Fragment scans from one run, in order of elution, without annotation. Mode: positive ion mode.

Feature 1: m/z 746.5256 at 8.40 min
- 744.851|999
- 117.090|388
- 244.170|388
- 233.176|352
- 99.081|340
- 389.250|324
- 679.470|321
- 175.133|310
- 273.188|304
- 744.158|296
- 186.122|290
- 215.148|246
- 273.695|184
- 737.517|184
- 81.031|170
- 226.949|162
- 331.215|154
- 505.321|154
- 713.452|140
- 185.122|137
- 447.296|134
- 613.396|128

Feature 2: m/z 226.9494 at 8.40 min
- 90.976|999
- 158.963|327
- 123.086|100
- 83.083|75
- 145.099|75
- 91.978|56
- 125.068|56
- 139.101|47
- 187.975|40
- 144.091|37

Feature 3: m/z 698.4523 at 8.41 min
- 698.452|999
- 695.979|145
- 696.481|104
- 87.043|72
- 226.951|50
- 158.964|32
- 430.914|29
- 675.950|27
- 203.123|20
- 200.122|20
- 337.102|16
- 81.030|15
- 695.551|15
- 696.543|13
- 437.200|13
- 362.927|12
- 430.849|12
- 287.196|12
- 258.159|12
- 696.092|11
- 673.451|10
- 80.953|10

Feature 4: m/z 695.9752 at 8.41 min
- 695.977|999
- 87.044|579
- 675.950|354
- 675.452|246
- 90.978|160
- 158.965|152
- 200.123|149
- 284.153|147
- 81.031|144
- 352.894|133
- 693.507|133
- 252.878|116
- 529.140|111
- 694.439|111
- 338.126|105
- 184.886|102
- 200.954|102
- 693.997|102
- 319.184|97
- 148.934|94
- 337.104|94
- 366.145|89

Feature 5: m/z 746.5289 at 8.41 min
- 744.844|999
- 117.090|540
- 175.130|389
- 186.123|352
- 215.144|266
- 447.293|248
- 563.374|243
- 244.164|230
- 679.464|219
- 743.520|214
- 200.951|206
- 744.496|201
- 503.311|185
- 273.185|172
- 445.281|157
- 737.498|154
- 255.162|143
- 226.948|141
- 621.417|136
- 270.974|125
- 371.250|123
- 742.489|123

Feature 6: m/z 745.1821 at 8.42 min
- 745.179|999
- 186.126|486
- 117.090|457
- 743.538|341
- 215.144|246
- 226.951|246
- 273.182|227
- 743.192|215
- 331.224|206
- 115.076|192
- 679.466|185
- 621.425|180
- 389.249|175
- 175.132|173
- 214.134|166
- 233.175|156
- 244.164|154
- 118.096|149
- 619.396|144
- 99.080|133
- 200.947|130
- 742.534|130

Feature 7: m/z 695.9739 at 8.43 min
- 695.972|999
- 87.045|675
- 675.942|334
- 203.129|327
- 693.469|300
- 675.446|263
- 218.922|250
- 229.140|243
- 200.121|226
- 287.190|213
- 556.864|189
- 337.102|186
- 255.157|175
- 88.050|152
- 420.874|149
- 586.812|149
- 676.447|145
- 490.879|142
- 634.885|142
- 646.434|142
- 675.629|142
- 259.163|135

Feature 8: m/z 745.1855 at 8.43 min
- 745.174|999
- 117.089|681
- 186.122|613
- 215.148|458
- 226.956|310
- 243.157|291
- 743.003|288
- 273.183|261
- 563.364|261
- 496.343|254
- 389.245|242
- 115.076|235
- 81.031|227
- 387.234|227
- 313.193|216
- 621.414|216
- 743.535|216
- 175.118|197
- 244.163|197
- 255.154|197
- 176.140|193
- 467.316|178

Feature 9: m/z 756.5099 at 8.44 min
- 756.511|999
- 226.949|88
- 273.192|83
- 754.026|73
- 117.097|63
- 346.788|56
- 505.358|56
- 175.132|54
- 389.261|52
- 726.488|50
- 617.386|46
- 82.948|43
- 244.163|43
- 564.379|43
- 746.553|42
- 754.555|42
- 754.505|41
- 203.068|40
- 251.185|40
- 365.108|39
- 693.124|39
- 159.931|38

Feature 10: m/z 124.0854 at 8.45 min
- 124.087|999
- 83.062|37
- 106.069|37
- 107.059|29
- 116.973|20

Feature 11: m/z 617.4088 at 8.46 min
- 617.412|999
- 615.430|78
- 184.888|50
- 226.948|49
- 206.138|40
- 493.025|38
- 139.120|35
- 216.932|33
- 482.975|31
- 615.573|31
- 284.159|30
- 525.336|30
- 610.442|30
- 439.290|29
- 337.098|28
- 614.915|27
- 148.939|26
- 512.343|26
- 115.079|25
- 515.370|25
- 594.415|25
- 140.066|25

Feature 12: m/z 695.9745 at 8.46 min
- 695.974|999
- 87.045|896
- 200.122|563
- 675.450|408
- 675.946|305
- 337.105|297
- 646.428|250
- 229.138|246
- 692.456|226
- 299.145|214
- 693.437|198
- 218.917|190
- 203.127|186
- 226.952|182
- 694.462|182
- 81.031|166
- 216.922|166
- 347.771|166
- 184.891|159
- 420.883|159
- 475.287|155
- 693.507|151

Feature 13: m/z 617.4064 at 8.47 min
- 617.410|999
- 615.436|43
- 337.101|40
- 595.419|38
- 157.127|36
- 87.041|33
- 614.469|27
- 206.136|27
- 615.576|24
- 377.204|22
- 90.977|21
- 97.066|21
- 177.123|21
- 270.976|20
- 390.879|20
- 166.100|19
- 569.390|19
- 218.921|18
- 450.856|18
- 594.411|18
- 430.294|17
- 193.143|17

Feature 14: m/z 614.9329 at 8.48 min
- 611.919|999
- 611.900|970
- 611.389|766
- 614.929|635
- 612.406|620
- 215.167|423
- 612.899|416
- 346.790|408
- 594.413|343
- 527.364|292
- 187.158|284
- 226.953|277
- 472.349|262
- 157.121|248
- 184.888|248
- 545.716|248
- 573.348|248
- 525.840|241
- 97.062|233
- 267.178|219
- 559.368|219
- 129.988|211

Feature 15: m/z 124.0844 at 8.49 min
- 124.086|999
- 84.063|25

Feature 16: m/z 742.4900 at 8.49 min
- 742.499|999
- 739.570|343
- 226.950|281
- 737.869|226
- 740.030|195
- 496.326|176
- 200.952|161
- 337.094|152
- 740.576|142
- 472.894|136
- 273.182|133
- 320.867|133
- 362.833|127
- 622.419|127
- 115.071|124
- 175.137|124
- 430.914|124
- 459.296|124
- 729.999|121
- 233.174|118
- 698.143|118
- 176.130|111

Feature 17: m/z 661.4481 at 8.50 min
- 661.450|999
- 320.863|106
- 184.888|87
- 659.490|80
- 90.974|58
- 659.439|58
- 218.922|48
- 337.109|47
- 438.314|41
- 158.122|40
- 242.855|39
- 84.037|38
- 176.132|38
- 256.960|38
- 132.982|37
- 338.111|37
- 468.887|37
- 134.984|35
- 115.075|34
- 487.327|34
- 525.828|33
- 615.926|33

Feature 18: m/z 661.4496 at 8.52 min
- 661.451|999
- 659.474|72
- 226.948|52
- 524.831|48
- 658.961|41
- 206.136|37
- 184.888|36
- 87.047|34
- 157.130|32
- 252.874|32
- 654.718|23
- 218.899|22
- 97.076|21
- 82.036|19
- 115.078|19
- 159.141|19
- 591.504|19
- 582.403|18
- 616.070|18
- 235.159|16
- 504.963|16
- 158.968|15

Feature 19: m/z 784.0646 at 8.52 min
- 784.066|999
- 117.091|233
- 158.964|227
- 233.167|161
- 780.511|158
- 226.951|151
- 781.513|143
- 273.189|140
- 621.423|140
- 128.956|128
- 286.042|123
- 775.561|120
- 175.132|115
- 331.737|115
- 349.260|115
- 781.584|115
- 505.338|110
- 429.277|107
- 447.296|105
- 782.516|102
- 215.071|100
- 678.458|100

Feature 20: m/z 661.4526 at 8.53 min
- 661.453|999
- 659.459|55
- 184.889|50
- 226.954|42
- 658.495|38
- 456.852|34
- 252.875|27
- 87.044|25
- 414.776|24
- 658.984|24
- 650.464|24
- 388.852|21
- 320.858|21
- 206.122|19
- 221.250|19
- 586.495|18
- 333.182|17
- 394.890|17
- 443.304|17
- 616.510|16
- 243.942|16
- 81.032|15

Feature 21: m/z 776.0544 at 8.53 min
- 117.091|999
- 175.131|614
- 186.123|549
- 244.167|546
- 99.081|304
- 226.948|295
- 184.890|273
- 158.964|214
- 302.207|192
- 273.189|180
- 774.491|171
- 773.567|161
- 215.147|155
- 313.205|155
- 81.032|152
- 331.204|152
- 389.255|152
- 505.356|149
- 773.993|140
- 302.833|136
- 772.830|133
- 90.981|130

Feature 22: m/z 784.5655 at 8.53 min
- 784.565|999
- 226.949|244
- 117.090|234
- 175.132|221
- 782.582|198
- 233.174|165
- 389.249|165
- 158.961|160
- 184.886|155
- 775.548|153
- 244.166|140
- 563.376|140
- 737.510|132
- 715.541|114
- 372.245|107
- 779.492|107
- 273.180|104
- 680.462|104
- 398.272|102
- 720.504|102
- 498.841|99
- 331.206|97

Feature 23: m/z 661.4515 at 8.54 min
- 661.454|999
- 252.872|51
- 658.966|46
- 226.950|42
- 206.139|36
- 184.890|35
- 158.968|35
- 659.489|30
- 658.515|29
- 320.861|25
- 456.842|24
- 99.084|20
- 360.259|18
- 291.732|17
- 388.849|16
- 264.922|15
- 322.707|15
- 654.049|15
- 420.748|13
- 323.223|13
- 335.350|13
- 424.716|13

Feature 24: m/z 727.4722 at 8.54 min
- 727.474|999
- 725.497|103
- 725.001|82
- 704.467|49
- 87.044|39
- 226.952|35
- 115.077|31
- 337.100|30
- 685.431|28
- 184.886|27
- 145.084|26
- 233.173|25
- 258.163|25
- 354.885|24
- 81.030|23
- 252.870|23
- 158.963|23
- 675.454|23
- 725.147|22
- 314.215|21
- 724.515|21
- 698.966|21

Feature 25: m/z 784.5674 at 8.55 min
- 784.564|999
- 117.089|214
- 226.952|207
- 175.136|201
- 781.584|193
- 233.172|143
- 387.238|135
- 390.259|126
- 563.368|114
- 331.220|112
- 174.956|110
- 81.033|106
- 244.164|106
- 186.123|104
- 176.136|102
- 448.300|102
- 184.887|97
- 365.137|97
- 505.334|97
- 779.117|91
- 775.531|89
- 780.597|89

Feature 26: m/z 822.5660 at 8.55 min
- 822.567|999
- 786.544|794
- 787.048|520
- 787.546|275
- 226.948|181
- 786.035|116
- 820.572|115
- 788.551|92
- 819.622|88
- 788.042|80
- 796.563|70
- 216.921|57
- 786.444|53
- 583.851|52
- 186.120|50
- 422.864|49
- 785.520|49
- 789.167|49
- 229.101|48
- 715.643|46
- 816.988|46
- 820.921|46

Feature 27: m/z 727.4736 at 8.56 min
- 727.474|999
- 725.497|118
- 724.996|100
- 87.043|41
- 337.101|32
- 226.949|28
- 524.829|23
- 229.138|20
- 592.808|17
- 705.469|16
- 420.878|16
- 685.433|15
- 200.117|13
- 686.452|13
- 258.168|12
- 417.242|12
- 704.465|12
- 203.129|11
- 725.174|11
- 158.966|11
- 184.889|11
- 81.033|11

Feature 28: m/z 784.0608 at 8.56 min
- 784.063|999
- 505.337|460
- 563.368|409
- 273.186|381
- 447.294|378
- 244.163|319
- 175.131|315
- 680.468|307
- 445.280|295
- 226.954|283
- 389.255|268
- 365.135|240
- 313.201|236
- 216.923|228
- 117.096|208
- 344.791|208
- 762.526|197
- 621.424|193
- 622.426|189
- 677.452|189
- 719.475|181
- 331.221|177

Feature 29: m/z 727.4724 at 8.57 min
- 727.473|999
- 725.495|95
- 724.995|92
- 87.045|33
- 704.467|23
- 704.966|18
- 200.121|17
- 229.143|16
- 203.125|16
- 184.887|12
- 524.823|11
- 725.189|9
- 420.903|9
- 675.950|9
- 145.086|8
- 724.138|8
- 287.186|8
- 252.876|8
- 139.071|8
- 226.951|8
- 81.031|8
- 337.104|7

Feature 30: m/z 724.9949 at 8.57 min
- 725.003|999
- 87.043|863
- 704.977|640
- 675.448|589
- 704.468|531
- 226.950|344
- 722.511|296
- 721.518|282
- 115.076|205
- 705.486|205
- 252.881|183
- 226.872|157
- 663.419|154
- 81.030|150
- 203.132|146
- 705.974|146
- 184.891|139
- 299.088|139
- 200.125|135
- 259.168|132
- 604.408|132
- 723.427|132

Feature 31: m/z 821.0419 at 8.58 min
- 787.042|999
- 786.541|722
- 787.533|272
- 788.032|170
- 786.047|164
- 158.962|133
- 226.950|94
- 788.077|76
- 99.078|70
- 699.470|70
- 213.203|65
- 785.533|62
- 487.761|60
- 785.908|59
- 813.264|57
- 430.906|56
- 563.402|56
- 346.788|52
- 738.178|52
- 746.072|52
- 438.289|51
- 467.301|51

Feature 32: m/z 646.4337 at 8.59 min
- 646.430|999
- 337.107|222
- 644.439|104
- 226.953|88
- 259.077|86
- 338.106|86
- 273.181|71
- 357.215|61
- 208.857|60
- 252.168|60
- 260.886|60
- 264.187|60
- 485.321|60
- 613.409|60
- 158.962|58
- 608.512|58
- 643.524|58
- 100.085|56
- 231.064|56
- 332.130|52
- 226.878|50
- 235.161|50

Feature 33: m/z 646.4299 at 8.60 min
- 646.430|999
- 157.124|127
- 337.099|106
- 644.453|100
- 624.439|54
- 235.158|53
- 487.330|50
- 226.958|49
- 643.503|47
- 184.887|46
- 314.879|43
- 260.991|38
- 466.894|38
- 601.421|38
- 199.092|34
- 548.844|33
- 311.193|30
- 563.407|29
- 591.990|29
- 243.922|28
- 595.395|28
- 643.892|28

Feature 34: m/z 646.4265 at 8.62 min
- 646.427|999
- 644.448|138
- 337.103|119
- 643.947|52
- 365.132|38
- 623.425|37
- 157.118|33
- 252.878|31
- 99.082|30
- 226.942|26
- 184.887|22
- 268.175|21
- 450.005|20
- 475.973|20
- 644.351|20
- 628.096|19
- 116.106|19
- 623.942|19
- 643.628|19
- 206.139|18
- 643.515|18
- 185.895|18

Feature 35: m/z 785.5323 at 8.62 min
- 785.532|999
- 365.131|105
- 619.406|91
- 226.949|86
- 117.090|76
- 621.416|64
- 215.143|56
- 775.560|51
- 776.049|48
- 389.249|46
- 744.878|46
- 184.886|43
- 503.310|43
- 273.186|40
- 445.277|39
- 447.301|37
- 783.469|36
- 783.549|35
- 737.494|34
- 782.017|34
- 409.231|33
- 779.146|33

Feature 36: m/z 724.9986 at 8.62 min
- 724.994|999
- 704.466|597
- 87.044|478
- 226.949|293
- 722.510|287
- 721.478|260
- 184.889|211
- 252.871|204
- 704.984|188
- 357.193|178
- 647.774|168
- 721.534|162
- 337.106|158
- 158.965|152
- 189.011|139
- 352.894|139
- 362.919|139
- 420.885|139
- 475.278|139
- 216.926|135
- 200.121|115
- 81.033|112

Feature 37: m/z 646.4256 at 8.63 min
- 646.427|999
- 337.104|91
- 643.958|57
- 644.453|56
- 623.429|47
- 157.123|39
- 158.963|38
- 293.205|25
- 644.380|24
- 226.955|22
- 184.885|21
- 81.030|20
- 411.277|19
- 644.509|19
- 310.839|19
- 484.295|19
- 579.423|19
- 612.375|17
- 643.463|17
- 643.506|17
- 184.905|17
- 100.083|16

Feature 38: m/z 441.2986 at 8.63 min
- 441.302|999
- 439.375|113
- 172.977|106
- 184.882|83
- 422.811|83
- 223.948|80
- 409.280|80
- 287.130|76
- 216.921|73
- 225.194|70
- 439.506|70
- 218.928|63
- 224.107|63
- 255.121|63
- 310.827|63
- 439.326|63
- 162.916|60
- 316.148|60
- 283.895|56
- 439.145|56
- 158.959|53

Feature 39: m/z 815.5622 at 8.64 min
- 815.562|999
- 787.042|215
- 186.125|147
- 786.548|147
- 117.092|120
- 525.840|117
- 447.294|113
- 409.265|101
- 158.963|100
- 785.534|91
- 81.031|88
- 157.119|86
- 272.969|78
- 698.972|74
- 526.349|71
- 312.115|69
- 705.406|69
- 813.532|69
- 264.190|68
- 90.978|64
- 622.447|64
- 795.770|61

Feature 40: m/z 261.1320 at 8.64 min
- 261.131|999
- 131.046|41
- 178.121|41
- 135.000|33
- 109.065|24

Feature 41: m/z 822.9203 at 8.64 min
- 787.038|999
- 786.539|673
- 820.578|620
- 226.948|437
- 821.243|370
- 820.933|356
- 216.922|279
- 820.896|274
- 786.053|255
- 157.118|245
- 158.963|245
- 302.707|240
- 787.531|207
- 214.153|202
- 785.531|202
- 352.899|197
- 363.919|187
- 701.595|183
- 284.811|178
- 496.338|178
- 734.945|178
- 647.262|173

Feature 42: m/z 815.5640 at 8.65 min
- 815.563|999
- 786.538|93
- 813.581|86
- 226.952|68
- 320.852|44
- 786.032|44
- 87.044|39
- 115.078|38
- 184.887|38
- 306.203|38
- 621.425|38
- 273.183|37
- 409.775|36
- 554.370|36
- 795.533|36
- 812.620|34
- 215.157|34
- 216.924|34
- 233.172|34
- 525.351|33
- 389.250|32
- 727.978|32

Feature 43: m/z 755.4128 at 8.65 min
- 337.104|999
- 338.106|163
- 733.997|108
- 751.507|100
- 441.293|97
- 87.042|81
- 226.953|75
- 751.565|75
- 203.134|66
- 727.468|61
- 252.873|59
- 284.822|59
- 482.730|59
- 697.433|56
- 186.047|53
- 301.112|53
- 349.136|52
- 365.143|52
- 77.059|50
- 117.091|50
- 668.999|50
- 753.512|50

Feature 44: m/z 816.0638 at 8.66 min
- 816.064|999
- 813.581|81
- 814.564|59
- 226.953|48
- 723.657|46
- 583.389|42
- 814.096|35
- 244.165|33
- 786.546|28
- 87.042|27
- 554.386|26
- 117.091|25
- 496.328|25
- 215.142|23
- 305.879|23
- 813.090|23
- 389.268|23
- 101.096|21
- 727.976|21
- 157.124|20
- 393.260|19
- 583.890|19

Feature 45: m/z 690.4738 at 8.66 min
- 690.472|999
- 226.954|418
- 687.999|169
- 686.782|148
- 687.522|146
- 420.887|136
- 184.886|123
- 688.578|98
- 679.491|96
- 293.712|93
- 200.946|91
- 216.918|91
- 583.361|86
- 667.790|86
- 258.166|83
- 525.745|83
- 688.425|83
- 687.445|81
- 395.267|78
- 381.006|70
- 182.889|68
- 284.812|68

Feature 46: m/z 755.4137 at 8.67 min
- 337.105|999
- 338.111|155
- 226.951|91
- 346.784|75
- 158.964|63
- 753.522|61
- 753.850|60
- 686.419|52
- 727.466|44
- 362.924|42
- 752.500|42
- 729.436|39
- 734.514|38
- 90.977|37
- 753.070|37
- 488.756|36
- 193.943|35
- 379.910|35
- 441.298|35
- 752.384|35
- 312.819|34
- 715.140|34

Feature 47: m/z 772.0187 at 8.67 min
- 772.020|999
- 226.950|845
- 770.516|501
- 749.040|341
- 362.931|260
- 769.537|238
- 748.516|229
- 498.900|213
- 184.891|207
- 430.907|166
- 566.888|160
- 87.042|144
- 264.185|144
- 745.835|135
- 747.987|132
- 770.050|132
- 206.140|119
- 387.243|116
- 244.167|106
- 339.300|106
- 746.064|106
- 634.880|103

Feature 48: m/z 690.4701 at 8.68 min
- 690.468|999
- 226.952|105
- 216.921|72
- 175.134|57
- 688.526|50
- 430.938|49
- 81.032|39
- 235.162|38
- 353.231|37
- 396.874|35
- 420.892|33
- 229.075|32
- 543.353|32
- 200.951|31
- 686.804|30
- 687.995|30
- 158.963|29
- 203.182|29
- 206.138|29
- 346.855|29
- 615.492|29
- 646.560|29

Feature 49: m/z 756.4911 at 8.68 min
- 337.105|999
- 756.496|896
- 338.109|204
- 754.014|140
- 87.043|121
- 754.527|88
- 754.182|74
- 226.952|70
- 158.969|67
- 184.886|45
- 441.297|40
- 200.954|37
- 337.058|35
- 727.464|33
- 170.966|33
- 690.981|33
- 81.035|30

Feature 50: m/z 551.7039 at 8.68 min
- 551.702|999
- 226.946|72
- 488.887|69
- 298.354|61
- 455.360|61
- 216.927|59
- 344.875|54
- 413.286|51
- 541.573|51
- 155.144|49
- 220.175|47
- 158.963|45
- 337.099|45
- 483.311|45
- 129.983|44
- 313.198|44
- 221.018|42
- 317.198|40
- 364.241|40
- 182.891|39
- 282.273|37
- 306.865|37

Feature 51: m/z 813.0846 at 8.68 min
- 813.081|999
- 621.415|582
- 226.949|510
- 244.160|489
- 809.527|481
- 186.125|467
- 175.131|453
- 215.147|438
- 81.032|431
- 496.827|417
- 690.461|417
- 804.570|409
- 117.094|381
- 302.209|359
- 447.293|359
- 428.795|345
- 273.193|323
- 749.203|316
- 352.790|302
- 679.435|302
- 176.136|273
- 811.052|273

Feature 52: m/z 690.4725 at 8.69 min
- 690.469|999
- 687.994|90
- 687.531|40
- 688.493|40
- 352.796|36
- 688.450|33
- 687.448|30
- 328.082|25
- 87.031|22
- 101.073|22
- 643.432|22
- 246.741|20
- 626.859|20
- 582.795|20
- 466.222|19
- 557.293|19
- 275.072|18
- 502.151|18
- 344.788|18
- 200.966|17
- 363.933|17
- 461.221|17

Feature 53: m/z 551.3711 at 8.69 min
- 551.368|999
- 298.344|165
- 81.030|89
- 132.990|86
- 186.125|81
- 505.324|76
- 299.348|74
- 511.290|71
- 533.374|71
- 151.130|69
- 181.946|69
- 218.926|69
- 337.097|69
- 203.058|66
- 426.203|66
- 159.968|62
- 282.279|62
- 96.920|59
- 358.961|59
- 346.794|57
- 438.264|57
- 484.312|57

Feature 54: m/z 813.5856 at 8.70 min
- 226.952|999
- 813.589|987
- 117.089|826
- 525.357|512
- 244.168|493
- 215.145|469
- 247.825|407
- 496.331|407
- 676.877|345
- 186.123|333
- 389.247|333
- 727.466|333
- 421.957|327
- 777.525|321
- 447.289|302
- 641.979|302
- 115.080|277
- 810.592|277
- 583.882|271
- 101.093|253
- 225.891|253
- 746.968|253

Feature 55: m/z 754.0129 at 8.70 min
- 337.102|999
- 338.106|517
- 754.011|450
- 87.044|177
- 733.497|148
- 751.522|127
- 733.995|106
- 752.023|101
- 184.895|95
- 216.917|93
- 704.471|87
- 751.444|61
- 175.127|59
- 734.486|57
- 325.724|53
- 583.911|53
- 239.149|49
- 176.141|47
- 604.417|47
- 631.391|47
- 723.779|47
- 226.950|46

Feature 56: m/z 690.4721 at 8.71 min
- 690.471|999
- 226.952|62
- 688.497|54
- 90.974|37
- 184.886|35
- 177.117|31
- 216.921|29
- 235.160|28
- 352.879|28
- 264.184|23
- 456.855|21
- 688.003|21
- 670.462|20
- 215.164|17
- 157.114|17
- 488.834|17
- 421.811|16
- 625.089|16
- 662.461|16
- 683.667|16
- 687.464|16
- 215.933|16

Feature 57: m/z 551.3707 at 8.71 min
- 551.369|999
- 184.888|75
- 297.340|46
- 215.146|42
- 437.875|38
- 186.125|37
- 200.114|37
- 356.992|32
- 468.510|32
- 95.032|31
- 188.104|31
- 524.398|31
- 200.955|30
- 213.109|30
- 536.106|30
- 135.004|29
- 135.106|29
- 417.037|29
- 462.693|29
- 468.794|28
- 549.416|27

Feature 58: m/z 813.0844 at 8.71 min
- 813.082|999
- 175.131|422
- 302.208|350
- 226.952|347
- 117.090|320
- 215.134|309
- 247.827|287
- 810.633|279
- 795.549|271
- 331.232|245
- 719.480|226
- 805.079|222
- 157.122|204
- 467.319|200
- 737.492|196
- 320.859|189
- 563.387|189
- 99.081|173
- 90.975|170
- 389.253|170
- 679.459|166
- 447.303|158

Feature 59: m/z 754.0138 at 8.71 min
- 337.103|999
- 754.011|402
- 733.991|238
- 338.106|208
- 704.474|183
- 87.045|119
- 751.508|104
- 751.543|90
- 200.121|86
- 704.968|71
- 733.499|68
- 139.071|61
- 750.859|56
- 226.952|55
- 200.948|54
- 733.401|49
- 750.511|43
- 229.138|42
- 734.483|41
- 441.306|40
- 255.154|39
- 750.969|37

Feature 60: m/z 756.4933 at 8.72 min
- 756.494|999
- 337.104|207
- 754.521|94
- 754.013|91
- 87.043|39
- 733.981|28
- 338.105|25
- 733.481|22
- 734.491|19
- 158.963|12
- 441.300|12
- 117.090|11
- 710.484|10
- 316.205|9
- 727.477|9
- 753.562|8
- 216.919|7
- 226.948|7
- 200.120|7
- 346.804|7
- 704.467|7
- 90.976|7

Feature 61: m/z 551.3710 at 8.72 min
- 551.372|999
- 446.727|69
- 353.133|66
- 218.917|57
- 229.144|49
- 157.104|46
- 284.826|46
- 467.308|45
- 519.137|43
- 548.615|43
- 87.046|42
- 549.391|42
- 117.052|40
- 243.824|40
- 328.179|40
- 531.461|40
- 549.803|40
- 82.945|39
- 299.362|39
- 542.871|39
- 286.826|37
- 544.371|37

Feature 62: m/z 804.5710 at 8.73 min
- 117.091|999
- 215.143|460
- 226.951|363
- 244.165|284
- 81.031|216
- 679.464|210
- 302.198|195
- 255.158|174
- 313.201|170
- 233.174|165
- 99.080|138
- 115.074|138
- 242.844|138
- 331.235|138
- 274.196|127
- 498.891|125
- 175.133|117
- 621.424|115
- 224.174|102
- 291.211|93
- 429.283|93
- 800.542|93

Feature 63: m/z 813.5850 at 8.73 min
- 813.582|999
- 795.543|459
- 226.948|373
- 563.379|352
- 244.165|288
- 216.920|277
- 447.295|238
- 302.204|231
- 661.455|213
- 157.121|210
- 273.183|210
- 621.420|203
- 465.269|199
- 215.146|196
- 735.489|196
- 389.259|188
- 305.863|185
- 313.196|185
- 331.219|181
- 737.520|178
- 812.056|178
- 503.316|164

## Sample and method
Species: Homo sapiens
Mass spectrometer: maXis
Material: feces
Title: Danone fermentation study
